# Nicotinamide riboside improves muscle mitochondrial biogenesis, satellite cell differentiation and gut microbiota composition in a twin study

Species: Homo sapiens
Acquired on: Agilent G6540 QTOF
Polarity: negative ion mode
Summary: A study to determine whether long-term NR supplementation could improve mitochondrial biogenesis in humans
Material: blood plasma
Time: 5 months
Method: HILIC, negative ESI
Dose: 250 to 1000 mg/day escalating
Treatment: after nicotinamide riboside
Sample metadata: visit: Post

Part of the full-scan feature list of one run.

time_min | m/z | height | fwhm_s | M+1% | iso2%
6.49 | 336.993 | 1.1e3 | 12 | - | -
6.49 | 468.996 | 1.1e3 | 9 | - | -
6.49 | 526.999 | 9.3e2 | 13 | - | -
6.49 | 734.982 | 8.2e2 | 10 | - | -
6.50 | 522.992 | 1.1e3 | 8 | - | -
6.50 | 681.006 | 9.3e2 | 9 | - | -
6.50 | 637.006 | 8.2e2 | 14 | - | -
6.51 | 254.985 | 1.3e3 | 4 | - | -
6.51 | 466.997 | 1.1e3 | 8 | - | -
6.52 | 555.000 | 9.8e2 | 65 | - | -
6.52 | 326.995 | 9.8e2 | 6 | - | -
6.52 | 442.993 | 8.8e2 | 10 | - | -
6.52 | 346.995 | 8.2e2 | 20 | - | -
6.53 | 400.994 | 1.1e3 | 27 | - | -
6.53 | 648.997 | 1.0e3 | 15 | - | -
6.53 | 324.992 | 8.2e2 | 17 | - | -
6.53 | 664.999 | 8.2e2 | 39 | - | -
6.54 | 400.988 | 1.0e3 | 7 | - | -
6.54 | 587.001 | 9.0e2 | 22 | - | -
6.55 | 308.999 | 1.1e3 | 53 | - | -
6.55 | 356.996 | 1.0e3 | 12 | - | -
6.55 | 484.993 | 8.8e2 | 33 | - | -
6.55 | 256.988 | 8.6e2 | 19 | - | -
6.55 | 552.997 | 8.4e2 | 21 | - | -
6.56 | 488.997 | 9.5e2 | 24 | - | -
6.56 | 601.005 | 9.1e2 | 6 | - | -
6.56 | 520.995 | 8.2e2 | 23 | - | -
6.57 | 689.000 | 1.3e3 | 3 | - | -
6.57 | 259.000 | 8.6e2 | 12 | - | -
6.58 | 506.996 | 9.6e2 | 26 | - | -
6.58 | 220.989 | 8.8e2 | 8 | - | -
6.58 | 673.006 | 8.2e2 | 7 | - | -
6.59 | 418.996 | 9.8e2 | 4 | - | -
6.59 | 314.990 | 9.6e2 | 20 | - | -
6.59 | 350.992 | 9.5e2 | 9 | - | -
6.60 | 300.994 | 1.1e3 | 29 | - | -
6.60 | 434.994 | 1.0e3 | 7 | - | -
6.60 | 535.002 | 8.9e2 | 19 | - | -
6.60 | 505.006 | 8.5e2 | 8 | - | -
6.60 | 285.001 | 8.3e2 | 6 | - | -
